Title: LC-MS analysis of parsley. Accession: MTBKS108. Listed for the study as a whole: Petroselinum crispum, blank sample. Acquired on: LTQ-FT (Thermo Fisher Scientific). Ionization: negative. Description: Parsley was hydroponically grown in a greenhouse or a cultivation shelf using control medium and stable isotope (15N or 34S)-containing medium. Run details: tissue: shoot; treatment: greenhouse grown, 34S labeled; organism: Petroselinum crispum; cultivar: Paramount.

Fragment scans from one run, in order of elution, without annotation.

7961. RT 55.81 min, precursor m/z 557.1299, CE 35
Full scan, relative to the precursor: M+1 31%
349.257:4 471.242:6 513.128:100

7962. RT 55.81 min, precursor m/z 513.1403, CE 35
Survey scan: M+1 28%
163.076:59 187.056:3 325.198:4 349.133:100 469.148:59

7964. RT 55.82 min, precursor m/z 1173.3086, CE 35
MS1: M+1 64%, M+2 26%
747.360:14 814.421:30 899.690:42 1011.501:100 1096.553:12 1128.808:14 1141.631:46 1154.853:13

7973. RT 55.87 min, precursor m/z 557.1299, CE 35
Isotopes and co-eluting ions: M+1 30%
349.218:3 513.121:100 514.178:6

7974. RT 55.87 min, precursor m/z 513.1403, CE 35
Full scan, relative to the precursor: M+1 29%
162.974:61 187.035:3 325.144:4 349.123:100 469.210:59

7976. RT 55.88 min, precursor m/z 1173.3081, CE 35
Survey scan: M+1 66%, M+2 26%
445.859:32 827.273:34 956.624:38 961.529:32 997.634:100 1040.737:42 1042.957:32 1045.191:30 1085.495:34 1140.466:28 1143.272:64 1145.709:19 1155.350:34

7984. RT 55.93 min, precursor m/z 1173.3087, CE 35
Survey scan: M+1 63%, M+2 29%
567.210:25 639.438:6 887.403:10 959.391:20 991.206:11 997.249:21 1010.565:12 1042.505:16 1050.499:13 1083.771:23 1084.981:27 1129.133:100 1129.740:7 1153.728:9 1155.643:65

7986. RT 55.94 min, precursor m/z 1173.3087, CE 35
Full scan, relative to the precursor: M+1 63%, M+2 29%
521.698:22 896.801:100 1010.394:22 1012.251:20 1044.515:20 1111.509:35

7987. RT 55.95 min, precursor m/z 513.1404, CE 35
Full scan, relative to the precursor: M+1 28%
163.033:75 164.073:19 187.100:3 325.199:6 349.195:100 350.211:60 469.241:40 470.136:46

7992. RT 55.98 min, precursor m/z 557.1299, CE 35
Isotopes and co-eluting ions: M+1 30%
473.128:4 513.215:3 514.683:21 515.307:100

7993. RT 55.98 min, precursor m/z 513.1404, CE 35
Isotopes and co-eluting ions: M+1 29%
162.999:97 164.039:33 187.010:4 325.079:5 349.144:100 350.095:98 469.305:43 470.296:76

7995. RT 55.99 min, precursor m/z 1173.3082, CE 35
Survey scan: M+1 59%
564.554:36 998.437:100 1043.947:39 1084.641:61 1085.247:29 1086.218:89 1112.296:80 1129.868:42 1156.624:29

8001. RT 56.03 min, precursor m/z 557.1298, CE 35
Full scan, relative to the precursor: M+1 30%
515.139:100

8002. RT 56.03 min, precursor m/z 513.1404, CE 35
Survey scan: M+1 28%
163.045:71 164.105:14 187.100:3 325.192:6 349.134:100 350.246:47 469.199:46 470.194:41

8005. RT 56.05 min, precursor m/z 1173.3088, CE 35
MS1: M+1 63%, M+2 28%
1051.713:100

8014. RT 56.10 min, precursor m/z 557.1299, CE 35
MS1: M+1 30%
473.020:3 515.128:100

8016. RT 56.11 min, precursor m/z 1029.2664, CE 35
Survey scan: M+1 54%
433.534:100 545.129:65 864.208:48 1011.606:38

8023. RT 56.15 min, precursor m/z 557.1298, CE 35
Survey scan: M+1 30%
349.195:4 471.224:6 513.084:100

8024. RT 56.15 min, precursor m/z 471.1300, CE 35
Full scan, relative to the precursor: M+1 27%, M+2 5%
145.095:5 163.052:57 307.125:100 427.212:57

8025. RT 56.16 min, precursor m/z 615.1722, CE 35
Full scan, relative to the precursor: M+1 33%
307.138:14 313.291:4 349.178:5 425.240:24 427.199:100 451.129:5 469.170:88 471.180:41 509.162:34 513.083:5 553.153:5 555.356:3 571.133:15 597.308:8

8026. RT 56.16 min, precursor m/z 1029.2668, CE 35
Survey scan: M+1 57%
511.320:23 599.101:24 627.553:39 867.232:14 908.577:13 943.147:13 985.081:100

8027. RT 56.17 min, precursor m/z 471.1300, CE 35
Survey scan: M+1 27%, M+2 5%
145.043:6 163.009:63 164.051:18 307.121:100 308.156:51 427.158:36 428.188:38

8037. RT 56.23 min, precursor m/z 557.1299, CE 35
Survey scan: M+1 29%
349.291:4 471.153:5 513.093:100

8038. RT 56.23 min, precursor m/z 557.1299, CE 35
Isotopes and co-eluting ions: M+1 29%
471.266:3 513.091:100

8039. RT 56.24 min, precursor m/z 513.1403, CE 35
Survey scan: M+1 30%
162.976:64 325.225:5 349.103:100 409.233:3 469.202:57

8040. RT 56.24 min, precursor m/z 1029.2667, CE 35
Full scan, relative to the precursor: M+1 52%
491.030:8 493.174:4 510.328:5 659.196:3 661.344:4 779.681:9 851.530:7 853.245:8 878.836:8 908.316:4 957.018:8 984.019:5 985.297:100 1008.167:7

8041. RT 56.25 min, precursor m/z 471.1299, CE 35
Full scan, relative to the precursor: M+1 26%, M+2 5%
144.959:4 146.030:4 162.977:70 164.072:36 307.099:71 308.136:100 427.117:13 428.173:92

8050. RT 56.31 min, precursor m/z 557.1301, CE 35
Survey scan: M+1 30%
349.219:4 471.222:6 513.045:100

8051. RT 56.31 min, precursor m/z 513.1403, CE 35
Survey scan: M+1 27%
163.065:59 325.113:6 349.163:100 409.227:7 469.211:66

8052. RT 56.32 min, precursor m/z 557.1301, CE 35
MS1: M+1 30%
471.280:4 513.096:100 514.115:14

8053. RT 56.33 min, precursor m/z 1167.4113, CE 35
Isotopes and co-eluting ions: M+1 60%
1037.522:6 1065.281:5 1079.338:100 1122.669:6

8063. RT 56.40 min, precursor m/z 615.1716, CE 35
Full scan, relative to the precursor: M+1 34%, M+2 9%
307.040:21 308.162:14 325.085:6 326.250:5 349.173:6 350.148:6 389.145:3 390.258:7 425.203:7 426.295:10 427.271:32 428.281:52 451.111:14 452.156:17 469.213:64 470.199:100 471.141:54 472.138:100 509.239:6 510.204:19 513.204:17 514.295:29 553.312:12 554.189:19 555.327:4 571.060:3 572.152:5 597.294:5 598.312:6

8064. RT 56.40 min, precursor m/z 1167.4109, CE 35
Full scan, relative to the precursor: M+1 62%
1007.034:7 1079.343:100 1122.259:5 1122.950:6

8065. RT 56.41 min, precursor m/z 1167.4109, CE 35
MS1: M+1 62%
511.387:4 650.172:4 1065.369:5 1080.351:100 1117.229:12 1124.072:10

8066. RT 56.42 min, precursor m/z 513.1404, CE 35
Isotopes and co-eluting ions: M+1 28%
163.039:62 186.946:6 308.156:6 325.160:4 349.238:100 367.245:5 409.134:10 469.214:72 495.253:5

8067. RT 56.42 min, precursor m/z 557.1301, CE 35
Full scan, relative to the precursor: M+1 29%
163.076:5 349.248:4 471.201:4 472.222:5 513.168:100 514.216:91 539.277:4

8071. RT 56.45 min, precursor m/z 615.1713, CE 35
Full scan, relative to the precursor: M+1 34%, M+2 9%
307.193:17 308.234:12 325.206:9 326.242:7 349.187:8 350.247:6 389.232:4 425.221:12 426.201:10 427.209:32 428.288:45 451.196:18 452.170:17 469.207:72 470.168:95 471.163:73 472.258:100 509.169:8 510.309:18 513.186:16 514.121:29 553.143:8 554.135:20 572.229:6

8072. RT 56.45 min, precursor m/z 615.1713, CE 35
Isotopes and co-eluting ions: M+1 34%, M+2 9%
307.060:11 308.108:8 309.205:8 325.139:4 326.101:6 349.237:5 350.241:5 351.232:6 391.243:5 426.497:6 427.267:17 428.431:18 429.202:35 451.308:7 452.199:13 453.150:22 455.279:4 469.203:19 470.270:51 471.237:100 472.151:29 473.175:90 509.291:4 510.655:9 511.273:14 514.473:10 515.245:28 555.163:23 573.258:7 599.256:4

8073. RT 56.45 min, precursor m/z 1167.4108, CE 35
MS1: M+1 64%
605.162:4 1006.884:6 1079.324:100 1123.079:15 1148.544:3 1149.556:3

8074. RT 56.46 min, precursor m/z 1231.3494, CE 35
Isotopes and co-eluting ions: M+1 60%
427.469:7 451.193:7 669.101:12 779.271:14 820.766:18 902.995:17 923.373:42 965.056:19 967.246:15 982.621:9 1025.352:7 1049.056:10 1054.875:9 1055.931:6 1067.220:46 1087.207:100 1090.443:5 1109.452:38 1129.290:20 1145.938:17 1169.058:20 1186.071:14 1187.098:33 1187.706:33 1194.496:5 1201.199:6 1213.169:59
